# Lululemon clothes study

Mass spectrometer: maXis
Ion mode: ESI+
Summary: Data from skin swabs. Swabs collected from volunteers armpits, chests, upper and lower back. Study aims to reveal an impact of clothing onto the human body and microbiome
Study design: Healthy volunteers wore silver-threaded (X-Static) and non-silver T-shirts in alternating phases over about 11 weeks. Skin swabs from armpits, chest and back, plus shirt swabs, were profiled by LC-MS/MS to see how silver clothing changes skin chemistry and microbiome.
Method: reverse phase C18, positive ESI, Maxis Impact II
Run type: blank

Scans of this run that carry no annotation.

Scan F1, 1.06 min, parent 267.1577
Product m/z & relative abundance \\
267.1553 & 999 \\
209.1231 & 239 \\
249.1760 & 226 \\
249.1414 & 214 \\
221.0468 & 207 \\
239.0394 & 207 \\
165.9655 & 189 \\
249.0534 & 189 \\
99.0686 & 182 \\
174.0980 & 163 \\
117.0876 & 151 \\
249.2043 & 151 \\
163.0714 & 145 \\
227.1162 & 145 \\
212.1143 & 138 \\
189.1567 & 113 \\
247.0398 & 107 \\

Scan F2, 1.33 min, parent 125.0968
Product m/z & relative abundance \\
125.0968 & 999 \\
107.0858 & 266 \\

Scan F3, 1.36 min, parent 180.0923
Product m/z & relative abundance \\
171.1049 & 999 \\
144.1078 & 687 \\
137.0585 & 645 \\
157.9724 & 645 \\
133.0410 & 624 \\
143.1063 & 520 \\
153.1760 & 125 \\

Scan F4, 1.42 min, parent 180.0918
Product m/z & relative abundance \\
136.0857 & 999 \\
135.0840 & 967 \\
139.0826 & 902 \\
105.0370 & 838 \\
139.0380 & 612 \\
144.1206 & 612 \\

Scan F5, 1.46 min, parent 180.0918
Product m/z & relative abundance \\
171.0862 & 999 \\
143.1049 & 799 \\
162.0730 & 466 \\
180.0952 & 466 \\
99.0426 & 366 \\
135.1137 & 283 \\
163.0659 & 266 \\

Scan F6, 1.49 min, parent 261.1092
Product m/z & relative abundance \\
261.1116 & 999 \\
199.0664 & 490 \\
143.1037 & 462 \\
146.9746 & 379 \\
125.0983 & 351 \\
113.0628 & 296 \\
243.0357 & 296 \\
93.0902 & 287 \\
217.0746 & 268 \\
245.0796 & 250 \\
212.0358 & 240 \\
199.0411 & 231 \\
149.1360 & 222 \\
217.1409 & 213 \\
225.1544 & 213 \\
209.1516 & 194 \\
210.1204 & 185 \\
235.0898 & 176 \\

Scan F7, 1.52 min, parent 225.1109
Product m/z & relative abundance \\
225.1112 & 999 \\
127.1146 & 347 \\
207.1382 & 339 \\
114.0908 & 322 \\
205.0992 & 305 \\
95.0876 & 288 \\
167.1091 & 288 \\
209.1518 & 288 \\
165.0508 & 229 \\
166.0732 & 220 \\
107.0899 & 212 \\
97.1023 & 203 \\
115.0942 & 195 \\
144.0656 & 186 \\
207.1177 & 186 \\
183.0685 & 178 \\
183.9560 & 169 \\
189.1292 & 169 \\

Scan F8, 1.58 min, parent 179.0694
Product m/z & relative abundance \\
179.0680 & 999 \\
97.0315 & 444 \\
144.9966 & 395 \\
123.0419 & 382 \\
121.0640 & 345 \\
169.9863 & 345 \\
96.0882 & 333 \\
85.0646 & 321 \\
145.0542 & 321 \\
147.0445 & 321 \\
143.1084 & 308 \\
168.0420 & 271 \\
159.9707 & 259 \\

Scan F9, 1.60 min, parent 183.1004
Product m/z & relative abundance \\
183.0988 & 999 \\
167.1071 & 124 \\
123.0477 & 112 \\
165.0903 & 106 \\
95.0409 & 68 \\
159.9682 & 66 \\
113.9624 & 60 \\
137.1143 & 56 \\
83.0435 & 54 \\
93.0613 & 50 \\
141.1616 & 50 \\
154.0916 & 50 \\
161.0885 & 44 \\
141.9625 & 41 \\
159.9506 & 39 \\
167.0702 & 35 \\

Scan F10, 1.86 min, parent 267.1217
Product m/z & relative abundance \\
267.1205 & 999 \\
247.1400 & 585 \\
209.0684 & 565 \\
251.1357 & 565 \\
117.0941 & 547 \\
154.0918 & 547 \\
138.9864 & 528 \\
153.0898 & 528 \\
135.0470 & 490 \\
265.1255 & 490 \\
235.1329 & 452 \\
251.1730 & 452 \\
185.1248 & 396 \\
151.0392 & 377 \\
236.1050 & 339 \\
231.0981 & 320 \\
191.0760 & 302 \\
183.9264 & 113 \\

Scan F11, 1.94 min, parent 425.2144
Product m/z & relative abundance \\
223.0948 & 999 \\
291.0872 & 784 \\
225.1103 & 759 \\
139.0392 & 432 \\
224.0980 & 363 \\
292.0895 & 323 \\
123.0442 & 249 \\
226.1135 & 197 \\
225.0717 & 178 \\
165.0526 & 158 \\
293.0927 & 138 \\
124.0470 & 86 \\
232.1253 & 84 \\
269.1418 & 84 \\
337.0844 & 79 \\
282.0309 & 72 \\
171.0449 & 69 \\
227.1194 & 69 \\

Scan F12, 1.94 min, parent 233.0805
Product m/z & relative abundance \\
233.0809 & 999 \\
95.0876 & 269 \\
173.1532 & 269 \\
115.0707 & 252 \\
217.1028 & 252 \\
168.1351 & 243 \\
216.0009 & 243 \\
214.0182 & 235 \\
214.1173 & 201 \\
173.0746 & 176 \\
135.0862 & 160 \\
170.9720 & 160 \\

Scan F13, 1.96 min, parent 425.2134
Product m/z & relative abundance \\
223.0948 & 999 \\
225.1099 & 699 \\
291.0862 & 522 \\
139.0401 & 268 \\
292.0912 & 182 \\
123.0459 & 177 \\
165.0565 & 143 \\
207.0617 & 130 \\
226.1109 & 117 \\
227.0880 & 117 \\
140.0455 & 104 \\
217.0529 & 82 \\
224.0992 & 69 \\
161.0406 & 67 \\
147.0446 & 62 \\
223.1349 & 62 \\
249.0814 & 62 \\
179.0712 & 61 \\

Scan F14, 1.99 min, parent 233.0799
Product m/z & relative abundance \\
233.0804 & 999 \\
115.0751 & 261 \\
199.1342 & 235 \\
104.0678 & 209 \\
172.0493 & 189 \\
199.0976 & 176 \\
215.0919 & 176 \\
217.1559 & 176 \\
203.0879 & 170 \\
196.1134 & 150 \\
215.1299 & 131 \\
112.0826 & 104 \\
115.0238 & 91 \\
213.8874 & 39 \\

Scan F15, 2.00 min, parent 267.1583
Product m/z & relative abundance \\
267.1581 & 999 \\
207.0720 & 350 \\
209.1145 & 350 \\
87.0414 & 290 \\
221.0795 & 290 \\
243.0155 & 282 \\
173.0800 & 265 \\
191.0733 & 256 \\
116.0792 & 239 \\
121.0994 & 239 \\
195.1497 & 230 \\
209.0742 & 230 \\
146.0733 & 213 \\
153.0923 & 213 \\
257.0682 & 213 \\
85.0225 & 205 \\
248.1316 & 196 \\
115.0751 & 188 \\

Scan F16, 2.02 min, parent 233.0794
Product m/z & relative abundance \\
233.0787 & 999 \\
123.0819 & 229 \\
125.0940 & 222 \\
217.1055 & 222 \\
197.0794 & 215 \\
111.0792 & 208 \\
139.0780 & 201 \\
199.0988 & 201 \\
151.1127 & 194 \\
217.0179 & 194 \\
144.0752 & 173 \\
195.0717 & 173 \\
217.1441 & 153 \\
187.0972 & 125 \\

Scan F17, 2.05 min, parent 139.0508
Product m/z & relative abundance \\
111.0211 & 999 \\
139.0500 & 984 \\
82.9902 & 933 \\
97.0668 & 287 \\
100.9974 & 272 \\
102.9692 & 257 \\
82.9601 & 235 \\
121.0619 & 228 \\
107.8992 & 191 \\
95.0506 & 184 \\
123.1016 & 184 \\
80.9481 & 162 \\
113.0967 & 154 \\
91.0532 & 132 \\

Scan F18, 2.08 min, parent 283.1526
Product m/z & relative abundance \\
283.1504 & 999 \\
211.0998 & 261 \\
265.1418 & 261 \\
193.1235 & 246 \\
240.1608 & 246 \\
157.0920 & 239 \\
178.0905 & 239 \\
268.1163 & 232 \\
185.0835 & 224 \\
134.0970 & 217 \\
183.1057 & 217 \\
171.9025 & 210 \\
218.1070 & 203 \\
138.0484 & 195 \\
281.0880 & 195 \\
133.0797 & 188 \\
267.1650 & 188 \\
267.2431 & 188 \\

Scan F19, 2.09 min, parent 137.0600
Product m/z & relative abundance \\
137.0580 & 999 \\
111.0235 & 435 \\
111.0776 & 305 \\
121.0990 & 305 \\
81.0179 & 176 \\

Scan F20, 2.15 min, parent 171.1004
Product m/z & relative abundance \\
171.1005 & 999 \\
125.0955 & 352 \\
111.0813 & 232 \\
155.1293 & 211 \\
142.0956 & 197 \\
143.1063 & 190 \\
114.1264 & 176 \\
82.0720 & 169 \\
112.0847 & 169 \\
107.0879 & 162 \\
129.1014 & 141 \\
153.0947 & 120 \\
158.1226 & 113 \\

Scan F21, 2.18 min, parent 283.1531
Product m/z & relative abundance \\
283.1501 & 999 \\
267.1543 & 538 \\
182.0941 & 435 \\
99.0447 & 341 \\
177.1256 & 341 \\
183.0494 & 316 \\
109.1065 & 273 \\
111.0454 & 273 \\
121.0247 & 273 \\
266.1118 & 273 \\
219.1468 & 265 \\
220.1621 & 265 \\
123.0817 & 256 \\
126.0869 & 256 \\
165.0787 & 230 \\
185.1164 & 230 \\
251.1821 & 230 \\
255.0697 & 230 \\

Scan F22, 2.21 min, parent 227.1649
Product m/z & relative abundance \\
211.0935 & 999 \\
167.0690 & 967 \\
149.0602 & 809 \\
209.0831 & 809 \\
153.0928 & 666 \\
97.0648 & 650 \\
166.0585 & 635 \\
152.0465 & 619 \\
95.0486 & 571 \\
114.0899 & 571 \\
109.0294 & 555 \\
175.1134 & 555 \\
99.0446 & 539 \\
82.0754 & 507 \\
140.9676 & 507 \\
123.0419 & 492 \\
123.0816 & 492 \\
195.0673 & 492 \\

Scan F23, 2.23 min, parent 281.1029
Product m/z & relative abundance \\
281.1024 & 999 \\
185.0811 & 799 \\
219.0993 & 749 \\
263.0937 & 699 \\
138.0601 & 649 \\
151.0730 & 632 \\
247.1361 & 632 \\
259.0670 & 632 \\
260.0229 & 632 \\
163.1082 & 616 \\
99.0426 & 599 \\
221.0534 & 566 \\
250.1223 & 566 \\
175.1001 & 516 \\
264.1755 & 516 \\
184.0014 & 500 \\
235.0990 & 500 \\
115.0726 & 483 \\

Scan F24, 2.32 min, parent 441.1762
Product m/z & relative abundance \\
441.1733 & 999 \\
215.1294 & 339 \\
241.1441 & 316 \\
281.1346 & 287 \\
227.0885 & 281 \\
209.0648 & 218 \\
251.1221 & 195 \\
255.1074 & 190 \\
298.0780 & 190 \\
183.1003 & 184 \\
202.0413 & 184 \\
227.0405 & 184 \\
339.0829 & 184 \\
241.0967 & 178 \\
174.0817 & 172 \\
206.1181 & 172 \\
126.0666 & 166 \\
215.1057 & 166 \\

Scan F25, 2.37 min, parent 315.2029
Product m/z & relative abundance \\
315.2024 & 999 \\
149.0609 & 632 \\
187.0974 & 360 \\
141.0934 & 306 \\
175.1166 & 292 \\
158.1228 & 279 \\
267.0425 & 272 \\
88.0832 & 265 \\
101.0602 & 251 \\
167.0501 & 251 \\
162.0661 & 245 \\
313.1634 & 238 \\
195.0859 & 231 \\
197.0686 & 231 \\
175.0323 & 224 \\
225.0743 & 217 \\
125.0563 & 211 \\
177.0761 & 211 \\

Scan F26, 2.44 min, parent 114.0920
Product m/z & relative abundance \\
114.0915 & 999 \\
96.0941 & 76 \\

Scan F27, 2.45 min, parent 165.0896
Product m/z & relative abundance \\
165.0888 & 999 \\
119.0848 & 153 \\
125.0983 & 153 \\
123.0795 & 111 \\
137.0980 & 88 \\
137.0583 & 83 \\

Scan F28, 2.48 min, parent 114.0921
Product m/z & relative abundance \\
114.0927 & 999 \\
97.0648 & 132 \\

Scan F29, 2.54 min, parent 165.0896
Product m/z & relative abundance \\
165.0884 & 999 \\
93.0766 & 130 \\
121.1000 & 92 \\
123.0860 & 82 \\
147.1048 & 79 \\
120.0799 & 57 \\

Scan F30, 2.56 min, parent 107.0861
Product m/z & relative abundance \\
107.0853 & 999 \\
91.0569 & 305 \\

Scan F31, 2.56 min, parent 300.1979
Product m/z & relative abundance \\
245.1185 & 999 \\
149.0588 & 780 \\
203.0720 & 699 \\
187.0771 & 656 \\
300.1982 & 468 \\
123.1157 & 443 \\
298.1731 & 443 \\
185.0979 & 412 \\
193.1382 & 387 \\
102.0910 & 362 \\
285.1270 & 356 \\
263.1271 & 319 \\
216.1250 & 312 \\
181.0831 & 300 \\
281.1410 & 275 \\
217.1318 & 262 \\
159.0626 & 256 \\
191.1077 & 256 \\

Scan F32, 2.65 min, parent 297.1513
Product m/z & relative abundance \\
133.0645 & 999 \\
281.1375 & 900 \\
279.1407 & 872 \\
237.0863 & 760 \\
263.1634 & 746 \\
203.1044 & 717 \\
112.0893 & 675 \\
278.1299 & 520 \\
156.1376 & 506 \\
195.1046 & 493 \\
131.0430 & 478 \\
159.0802 & 478 \\
123.0396 & 450 \\
190.0693 & 450 \\
121.0617 & 436 \\
177.0971 & 436 \\
128.0758 & 394 \\
167.0726 & 394 \\

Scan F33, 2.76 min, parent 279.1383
Product m/z & relative abundance \\
279.1407 & 999 \\
237.0931 & 309 \\
117.0682 & 302 \\
167.1399 & 266 \\
170.1190 & 266 \\
228.0535 & 266 \\
223.0885 & 259 \\
127.0751 & 244 \\
211.0783 & 244 \\
125.0672 & 237 \\
139.0380 & 237 \\
109.1003 & 230 \\
165.0919 & 230 \\
233.0708 & 230 \\
263.1697 & 223 \\
105.0696 & 216 \\
187.1379 & 216 \\
211.0367 & 216 \\

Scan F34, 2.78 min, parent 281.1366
Product m/z & relative abundance \\
281.1348 & 999 \\
225.1089 & 230 \\
265.1412 & 200 \\
123.0816 & 169 \\
95.0485 & 148 \\
155.0471 & 148 \\
263.1436 & 148 \\
95.0874 & 143 \\
97.0628 & 143 \\
179.1019 & 143 \\
189.0931 & 143 \\
218.8872 & 143 \\
228.1101 & 143 \\
123.0408 & 139 \\
249.0747 & 139 \\
171.1409 & 135 \\
207.0943 & 135 \\
205.1209 & 130 \\

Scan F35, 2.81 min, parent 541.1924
Product m/z & relative abundance \\
181.0498 & 999 \\
344.1086 & 280 \\
283.1503 & 254 \\
539.2655 & 250 \\
151.0377 & 245 \\
219.1003 & 241 \\
343.1039 & 232 \\
301.1911 & 175 \\
237.1108 & 166 \\
388.1880 & 162 \\
185.0431 & 158 \\
295.1523 & 158 \\
521.0029 & 158 \\
182.0546 & 153 \\
267.1602 & 153 \\
379.1605 & 153 \\
294.0964 & 149 \\
123.0441 & 145 \\

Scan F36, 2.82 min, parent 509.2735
Product m/z & relative abundance \\
267.1564 & 999 \\
265.1382 & 638 \\
267.1209 & 322 \\
329.1377 & 300 \\
268.1557 & 272 \\
311.1210 & 250 \\
137.0536 & 233 \\
151.0394 & 233 \\
321.8489 & 222 \\
266.1460 & 211 \\
191.0618 & 200 \\
239.0943 & 200 \\
169.0462 & 194 \\
293.1771 & 189 \\
313.1456 & 189 \\
314.1624 & 189 \\
325.0903 & 189 \\
423.2300 & 189 \\

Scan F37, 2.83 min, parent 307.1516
Product m/z & relative abundance \\
307.1530 & 999 \\
289.1408 & 246 \\
245.1216 & 164 \\
255.0923 & 160 \\
189.0690 & 156 \\
220.0856 & 156 \\
201.0101 & 148 \\
147.0810 & 137 \\
97.0277 & 133 \\
230.1303 & 133 \\
288.0629 & 133 \\
286.0789 & 129 \\
127.0752 & 125 \\
293.1347 & 121 \\
85.0280 & 117 \\
135.0793 & 117 \\
139.0803 & 117 \\
195.0995 & 117 \\

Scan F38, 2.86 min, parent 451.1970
Product m/z & relative abundance \\
347.1465 & 999 \\
151.0408 & 754 \\
421.1881 & 719 \\
167.0657 & 542 \\
422.1881 & 440 \\
243.1457 & 398 \\
181.0843 & 356 \\
231.1040 & 330 \\
179.0596 & 322 \\
191.0401 & 322 \\
191.0759 & 305 \\
215.0625 & 305 \\
192.0710 & 296 \\
224.1099 & 288 \\
225.1068 & 288 \\
249.1265 & 288 \\
317.1458 & 288 \\
387.2710 & 288 \\

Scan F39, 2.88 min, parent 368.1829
Product m/z & relative abundance \\
236.1388 & 999 \\
218.1289 & 285 \\
237.1445 & 151 \\
133.0999 & 137 \\
333.2015 & 127 \\
259.0352 & 110 \\
349.1984 & 108 \\
366.1606 & 102 \\
309.1730 & 100 \\
189.0770 & 97 \\
219.1325 & 97 \\
333.1688 & 94 \\
245.0590 & 92 \\
300.1278 & 92 \\
191.1484 & 89 \\
162.0677 & 86 \\
236.1751 & 86 \\
155.1118 & 81 \\

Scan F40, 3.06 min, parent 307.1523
Product m/z & relative abundance \\
307.1526 & 999 \\
171.0700 & 128 \\
305.1293 & 106 \\
141.0915 & 92 \\
236.1110 & 90 \\
139.0943 & 87 \\
289.2504 & 79 \\
161.9720 & 75 \\
127.0729 & 64 \\
177.0904 & 64 \\
191.1172 & 64 \\
197.1325 & 62 \\
198.0927 & 62 \\
117.0897 & 60 \\
153.0429 & 60 \\
154.0175 & 60 \\
189.1018 & 60 \\
163.0764 & 58 \\

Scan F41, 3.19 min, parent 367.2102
Product m/z & relative abundance \\
367.2092 & 999 \\
365.1985 & 655 \\
149.0947 & 327 \\
133.1006 & 310 \\
349.2024 & 310 \\
161.0633 & 301 \\
208.1161 & 301 \\
207.0545 & 293 \\
251.1643 & 276 \\
269.1711 & 276 \\
125.0938 & 267 \\
181.1012 & 267 \\
204.1021 & 267 \\
333.1776 & 267 \\
179.1075 & 258 \\
225.1454 & 258 \\
333.2147 & 258 \\
99.0428 & 250 \\

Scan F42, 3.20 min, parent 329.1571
Product m/z & relative abundance \\
329.1580 & 999 \\
211.0763 & 188 \\
99.0488 & 153 \\
293.1756 & 147 \\
249.1947 & 137 \\
107.0838 & 121 \\
190.1329 & 118 \\
311.1850 & 118 \\
203.0594 & 115 \\
327.2164 & 115 \\
249.1382 & 112 \\
140.0943 & 109 \\
127.0370 & 105 \\
161.0963 & 102 \\
191.1090 & 102 \\
293.2239 & 102 \\
327.1861 & 102 \\
163.0637 & 99 \\

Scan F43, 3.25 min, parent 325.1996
Product m/z & relative abundance \\
325.1993 & 999 \\
323.1796 & 230 \\
307.1901 & 214 \\
163.0687 & 143 \\
191.1141 & 133 \\
187.0695 & 130 \\
209.0938 & 120 \\
163.1108 & 117 \\
200.1466 & 114 \\
147.0783 & 110 \\
289.0772 & 107 \\
306.1048 & 107 \\
307.1499 & 107 \\
99.0446 & 104 \\
115.1154 & 104 \\
123.1258 & 104 \\
181.0484 & 104 \\
91.0531 & 101 \\

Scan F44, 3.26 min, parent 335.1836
Product m/z & relative abundance \\
230.0686 & 999 \\
335.1843 & 275 \\
145.0861 & 243 \\
267.0561 & 243 \\
160.9909 & 206 \\
225.0652 & 196 \\
135.1207 & 174 \\
253.1520 & 174 \\
181.0448 & 164 \\
185.0593 & 164 \\
107.0382 & 159 \\
211.0971 & 159 \\
241.0320 & 159 \\
285.0768 & 153 \\
285.9907 & 153 \\
315.1920 & 153 \\
268.0546 & 148 \\
300.2276 & 148 \\

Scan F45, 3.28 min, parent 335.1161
Product m/z & relative abundance \\
230.0718 & 999 \\
285.0645 & 285 \\
105.0346 & 243 \\
267.0562 & 184 \\
249.0436 & 112 \\
149.0603 & 85 \\
145.0163 & 83 \\
231.0734 & 83 \\
225.0648 & 80 \\
181.0444 & 73 \\
106.0396 & 65 \\
207.0568 & 63 \\
286.0699 & 63 \\
220.0918 & 62 \\
253.0642 & 56 \\
295.0750 & 53 \\
164.0267 & 49 \\
256.1497 & 47 \\

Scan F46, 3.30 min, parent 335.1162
Product m/z & relative abundance \\
230.0732 & 999 \\
320.1266 & 720 \\
299.1805 & 543 \\
149.0596 & 514 \\
138.1333 & 500 \\
249.1134 & 484 \\
150.0705 & 470 \\
195.1192 & 470 \\
317.1087 & 470 \\
151.0614 & 455 \\
175.1535 & 441 \\
179.8282 & 441 \\
166.0888 & 426 \\
283.1060 & 426 \\
225.1221 & 411 \\
147.0812 & 396 \\
174.1481 & 396 \\
327.1305 & 396 \\

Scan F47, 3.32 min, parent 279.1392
Product m/z & relative abundance \\
279.1389 & 999 \\
225.0962 & 398 \\
267.0895 & 384 \\
211.0735 & 340 \\
191.0482 & 319 \\
222.0544 & 304 \\
224.0837 & 290 \\
195.0687 & 268 \\
277.1856 & 268 \\
193.1265 & 246 \\
146.1091 & 239 \\
223.0769 & 239 \\
251.1100 & 239 \\
261.1866 & 239 \\
205.1446 & 232 \\
210.0511 & 232 \\
125.0626 & 224 \\
133.1006 & 224 \\

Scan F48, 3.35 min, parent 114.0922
Product m/z & relative abundance \\
114.0914 & 999 \\
97.0612 & 116 \\

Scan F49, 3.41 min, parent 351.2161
Product m/z & relative abundance \\
351.2122 & 999 \\
349.1949 & 178 \\
333.1995 & 168 \\
235.0932 & 165 \\
294.1339 & 98 \\
293.1400 & 89 \\
293.1735 & 74 \\
179.0711 & 68 \\
206.1125 & 68 \\
277.0693 & 68 \\
300.2068 & 68 \\
278.1078 & 67 \\
277.0958 & 65 \\
121.0640 & 63 \\
138.1000 & 63 \\
163.1133 & 63 \\
187.1103 & 61 \\
230.0754 & 61 \\

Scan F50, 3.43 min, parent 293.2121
Product m/z & relative abundance \\
211.1337 & 999 \\
275.1953 & 909 \\
99.0446 & 707 \\
149.1034 & 584 \\
193.1587 & 584 \\
153.0894 & 539 \\
165.1287 & 517 \\
257.1905 & 505 \\
277.1792 & 505 \\
136.1225 & 494 \\
183.0987 & 494 \\
107.0876 & 460 \\
129.0558 & 438 \\
177.1272 & 438 \\
109.0648 & 393 \\
155.1082 & 393 \\
119.0891 & 382 \\
205.1643 & 382 \\

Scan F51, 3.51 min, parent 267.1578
Product m/z & relative abundance \\
267.1558 & 999 \\
109.0641 & 327 \\
231.1370 & 303 \\
203.0731 & 220 \\
169.1045 & 208 \\
249.1438 & 208 \\
123.1169 & 196 \\
209.0793 & 196 \\
99.0446 & 190 \\
101.0604 & 190 \\
105.0714 & 190 \\
167.1138 & 178 \\
185.1245 & 178 \\
219.1347 & 178 \\
262.1693 & 178 \\
143.0916 & 172 \\
176.9867 & 172 \\
237.1484 & 172 \\

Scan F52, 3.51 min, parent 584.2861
Product m/z & relative abundance \\
184.0749 & 999 \\
181.0504 & 472 \\
584.2820 & 245 \\
581.3582 & 197 \\
582.2869 & 167 \\
357.1280 & 156 \\
259.0893 & 145 \\
309.1644 & 145 \\
343.0999 & 141 \\
161.0605 & 134 \\
199.0689 & 134 \\
282.0604 & 130 \\
527.2212 & 126 \\
532.2906 & 126 \\
581.4046 & 126 \\
185.0727 & 123 \\
176.9920 & 119 \\
237.1244 & 119 \\

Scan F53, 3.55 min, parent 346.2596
Product m/z & relative abundance \\
346.2576 & 999 \\
160.1318 & 333 \\
311.2182 & 261 \\
196.1351 & 240 \\
275.1994 & 240 \\
155.1061 & 232 \\
291.2011 & 232 \\
311.1849 & 232 \\
135.0836 & 211 \\
189.1168 & 207 \\
163.1134 & 190 \\
157.1245 & 177 \\
107.0876 & 164 \\
133.0682 & 164 \\
211.1686 & 164 \\
127.0724 & 160 \\
185.0944 & 160 \\
309.1800 & 160 \\

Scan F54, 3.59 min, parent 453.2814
Product m/z & relative abundance \\
453.2811 & 999 \\
451.2625 & 617 \\
451.2264 & 321 \\
93.0707 & 115 \\
433.2517 & 98 \\
289.1580 & 89 \\
335.2286 & 80 \\
435.2626 & 80 \\
364.1848 & 73 \\
433.2185 & 73 \\
388.1520 & 70 \\
163.0733 & 68 \\
278.0876 & 68 \\
301.0662 & 68 \\
317.1248 & 66 \\
287.1620 & 63 \\
269.1541 & 61 \\
284.1208 & 61 \\

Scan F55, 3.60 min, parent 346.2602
Product m/z & relative abundance \\
346.2575 & 999 \\
173.1190 & 393 \\
329.1828 & 379 \\
311.2291 & 372 \\
195.1017 & 310 \\
113.0976 & 303 \\
181.0473 & 296 \\
171.0946 & 289 \\
312.2217 & 289 \\
125.0980 & 282 \\
123.1125 & 276 \\
253.1930 & 276 \\
204.1699 & 262 \\
219.0757 & 262 \\
225.1510 & 255 \\
291.1899 & 241 \\
154.1309 & 234 \\
235.1627 & 234 \\

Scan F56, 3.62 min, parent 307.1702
Product m/z & relative abundance \\
307.1692 & 999 \\
107.0512 & 741 \\
131.0493 & 542 \\
187.1093 & 397 \\
255.1754 & 357 \\
173.1333 & 304 \\
114.0903 & 298 \\
147.1151 & 265 \\
189.1137 & 265 \\
213.1320 & 251 \\
261.1299 & 251 \\
123.0887 & 232 \\
116.0643 & 218 \\
119.0852 & 218 \\
267.2085 & 218 \\
163.1124 & 212 \\
171.0798 & 212 \\
187.1595 & 212 \\

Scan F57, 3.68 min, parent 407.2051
Product m/z & relative abundance \\
407.2060 & 999 \\
251.1245 & 413 \\
293.1360 & 184 \\
405.2002 & 174 \\
245.1371 & 160 \\
233.1125 & 126 \\
391.2133 & 121 \\
295.0607 & 108 \\
387.1808 & 108 \\
216.8887 & 105 \\
95.0507 & 97 \\
148.1116 & 92 \\
167.0729 & 92 \\
197.1157 & 92 \\
123.0818 & 89 \\
185.1192 & 89 \\
305.1827 & 89 \\
157.0949 & 84 \\

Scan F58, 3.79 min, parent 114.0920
Product m/z & relative abundance \\
114.0920 & 999 \\
95.0902 & 258 \\

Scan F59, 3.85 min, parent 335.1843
Product m/z & relative abundance \\
335.1837 & 999 \\
274.1073 & 101 \\
125.0715 & 91 \\
317.1771 & 89 \\
95.0797 & 84 \\
111.0768 & 84 \\
161.1289 & 84 \\
166.0857 & 79 \\
235.0989 & 79 \\
278.1478 & 79 \\
85.0572 & 76 \\
119.0848 & 76 \\
169.0682 & 76 \\
240.2845 & 76 \\
267.0579 & 76 \\
115.0748 & 74 \\
264.2017 & 74 \\
213.0896 & 71 \\

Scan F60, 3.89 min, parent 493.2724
Product m/z & relative abundance \\
493.2775 & 999 \\
251.1610 & 697 \\
267.1584 & 633 \\
491.2642 & 605 \\
265.1416 & 556 \\
227.1285 & 542 \\
475.2545 & 408 \\
127.1111 & 401 \\
167.0679 & 394 \\
305.1633 & 338 \\
143.1039 & 310 \\
183.0981 & 289 \\
237.1588 & 281 \\
320.1975 & 281 \\
476.2602 & 281 \\
119.0839 & 274 \\
245.1420 & 260 \\
335.2152 & 260 \\

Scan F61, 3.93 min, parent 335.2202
Product m/z & relative abundance \\
335.2164 & 999 \\
93.0652 & 428 \\
143.1062 & 428 \\
333.1617 & 417 \\
318.2012 & 406 \\
157.0799 & 384 \\
95.0856 & 362 \\
111.0832 & 362 \\
174.0873 & 362 \\
133.0846 & 351 \\
263.1382 & 351 \\
261.1100 & 340 \\
135.0769 & 329 \\
168.0744 & 329 \\
234.1535 & 329 \\
263.0799 & 329 \\
289.1419 & 319 \\
147.1051 & 307 \\

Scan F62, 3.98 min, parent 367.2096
Product m/z & relative abundance \\
367.2079 & 999 \\
349.2013 & 182 \\
331.1862 & 174 \\
153.0892 & 159 \\
155.1114 & 151 \\
210.1257 & 147 \\
249.1436 & 147 \\
347.1946 & 143 \\
333.2189 & 139 \\
109.1041 & 135 \\
151.1121 & 123 \\
230.1536 & 123 \\
99.0458 & 119 \\
217.1379 & 119 \\
268.1715 & 115 \\
93.0726 & 111 \\
145.0923 & 111 \\
173.0557 & 111 \\

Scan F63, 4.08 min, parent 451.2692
Product m/z & relative abundance \\
451.2643 & 999 \\
309.1672 & 330 \\
393.2285 & 199 \\
449.2484 & 186 \\
335.1820 & 152 \\
349.2018 & 125 \\
435.2205 & 112 \\
267.1131 & 99 \\
291.1534 & 93 \\
207.0989 & 89 \\
228.0741 & 87 \\
163.1194 & 82 \\
262.1146 & 82 \\
433.2512 & 82 \\
239.1229 & 78 \\
291.1089 & 76 \\
110.1071 & 74 \\
149.0994 & 74 \\

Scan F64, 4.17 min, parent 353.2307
Product m/z & relative abundance \\
353.2290 & 999 \\
351.2118 & 415 \\
337.1662 & 141 \\
211.1111 & 124 \\
249.1089 & 101 \\
220.1290 & 98 \\
159.0800 & 95 \\
205.1212 & 95 \\
337.2113 & 95 \\
209.1424 & 92 \\
227.1453 & 92 \\
81.0680 & 89 \\
143.1343 & 86 \\
209.1164 & 86 \\
321.2074 & 86 \\
95.0465 & 83 \\
135.1066 & 83 \\
129.0307 & 81 \\

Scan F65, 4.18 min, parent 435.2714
Product m/z & relative abundance \\
435.2692 & 999 \\
291.1973 & 149 \\
433.2252 & 145 \\
433.2531 & 143 \\
377.1588 & 112 \\
291.1083 & 100 \\
183.0839 & 82 \\
296.1554 & 82 \\
83.0923 & 79 \\
391.2104 & 79 \\
375.1242 & 77 \\
214.1165 & 75 \\
418.2606 & 75 \\
162.1388 & 73 \\
303.1914 & 69 \\
125.0979 & 67 \\
89.0648 & 65 \\
129.0918 & 65 \\

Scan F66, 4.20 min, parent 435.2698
Product m/z & relative abundance \\
435.2705 & 999 \\
433.2578 & 191 \\
149.0621 & 99 \\
209.1143 & 68 \\
419.2785 & 68 \\
134.0831 & 67 \\
291.1906 & 67 \\
339.1267 & 67 \\
335.1899 & 65 \\
319.1495 & 61 \\
417.2657 & 61 \\
223.0967 & 60 \\
326.2039 & 60 \\
177.1243 & 58 \\
183.0651 & 58 \\
99.0524 & 56 \\
204.1328 & 56 \\
209.0837 & 56 \\

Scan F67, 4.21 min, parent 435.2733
Product m/z & relative abundance \\
435.2695 & 999 \\
433.2545 & 219 \\
433.2186 & 140 \\
377.2317 & 108 \\
416.2181 & 82 \\
357.2140 & 79 \\
187.0745 & 77 \\
210.0735 & 68 \\
398.2388 & 68 \\
192.0729 & 67 \\
385.1248 & 61 \\
220.1082 & 60 \\
271.0783 & 60 \\
141.0878 & 58 \\
225.0998 & 58 \\
315.0851 & 58 \\
389.1646 & 58 \\
278.2102 & 56 \\

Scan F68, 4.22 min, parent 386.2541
Product m/z & relative abundance \\
386.2534 & 999 \\
95.0868 & 660 \\
368.2442 & 512 \\
233.1268 & 330 \\
121.0988 & 322 \\
160.1189 & 289 \\
184.0984 & 289 \\
224.1638 & 289 \\
370.2428 & 281 \\
197.1541 & 272 \\
181.1220 & 264 \\
165.1243 & 256 \\
195.1014 & 256 \\
329.0945 & 256 \\
109.0645 & 248 \\
159.1125 & 248 \\
216.1494 & 248 \\
247.1576 & 248 \\

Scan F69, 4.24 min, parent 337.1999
Product m/z & relative abundance \\
337.1956 & 999 \\
319.1865 & 297 \\
163.0758 & 283 \\
305.0877 & 277 \\
248.1292 & 257 \\
193.0873 & 230 \\
135.1158 & 209 \\
255.0817 & 209 \\
163.1191 & 189 \\
167.0724 & 189 \\
187.1073 & 189 \\
275.1826 & 189 \\
109.0687 & 182 \\
135.0996 & 182 \\
197.0479 & 182 \\
275.1595 & 182 \\
335.2285 & 182 \\
191.1459 & 175 \\

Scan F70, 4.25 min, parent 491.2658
Product m/z & relative abundance \\
491.2589 & 999 \\
489.2520 & 379 \\
471.2556 & 357 \\
335.1804 & 297 \\
453.2499 & 269 \\
209.1182 & 262 \\
265.1398 & 231 \\
227.1310 & 228 \\
228.1325 & 215 \\
239.1678 & 193 \\
125.0945 & 168 \\
454.2523 & 161 \\
245.1403 & 152 \\
163.1117 & 149 \\
489.1796 & 142 \\
275.1647 & 130 \\
295.1418 & 130 \\
154.1727 & 126 \\

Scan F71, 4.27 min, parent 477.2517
Product m/z & relative abundance \\
261.1053 & 999 \\
475.2708 & 999 \\
237.1474 & 794 \\
227.1355 & 602 \\
457.3340 & 551 \\
441.2758 & 538 \\
129.0740 & 525 \\
205.1268 & 512 \\
159.0828 & 500 \\
245.1402 & 487 \\
131.0909 & 474 \\
121.0640 & 448 \\
85.0707 & 436 \\
111.0831 & 436 \\
184.0773 & 436 \\
263.1571 & 436 \\
312.1905 & 436 \\
470.2212 & 436 \\

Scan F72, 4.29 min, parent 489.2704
Product m/z & relative abundance \\
471.2552 & 999 \\
245.1393 & 960 \\
227.1270 & 782 \\
335.1799 & 527 \\
189.1113 & 450 \\
472.2580 & 444 \\
489.2736 & 411 \\
301.1653 & 400 \\
191.1053 & 389 \\
139.0755 & 333 \\
228.1292 & 311 \\
125.0961 & 278 \\
139.1154 & 266 \\
451.2562 & 244 \\
302.1683 & 239 \\
109.1055 & 216 \\
175.0899 & 211 \\
246.1029 & 211 \\

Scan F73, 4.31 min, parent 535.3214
Product m/z & relative abundance \\
535.3207 & 999 \\
533.3109 & 705 \\
267.1575 & 200 \\
279.1587 & 200 \\
271.1581 & 179 \\
475.2645 & 175 \\
283.1658 & 167 \\
277.1003 & 163 \\
417.2715 & 155 \\
518.2891 & 155 \\
314.1714 & 151 \\
165.0609 & 147 \\
216.1473 & 147 \\
369.1011 & 147 \\
280.1645 & 143 \\
159.1131 & 139 \\
373.1947 & 139 \\
379.1930 & 139 \\

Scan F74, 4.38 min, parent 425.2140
Product m/z & relative abundance \\
425.2157 & 999 \\
95.0547 & 168 \\
423.2375 & 150 \\
391.2163 & 141 \\
423.2630 & 136 \\
417.2139 & 118 \\
193.1176 & 109 \\
135.0841 & 106 \\
92.0595 & 103 \\
103.0505 & 100 \\
121.0666 & 100 \\
367.2217 & 100 \\
374.2541 & 100 \\
380.2378 & 100 \\
101.0948 & 97 \\
131.0024 & 97 \\
287.0265 & 97 \\
423.1796 & 97 \\
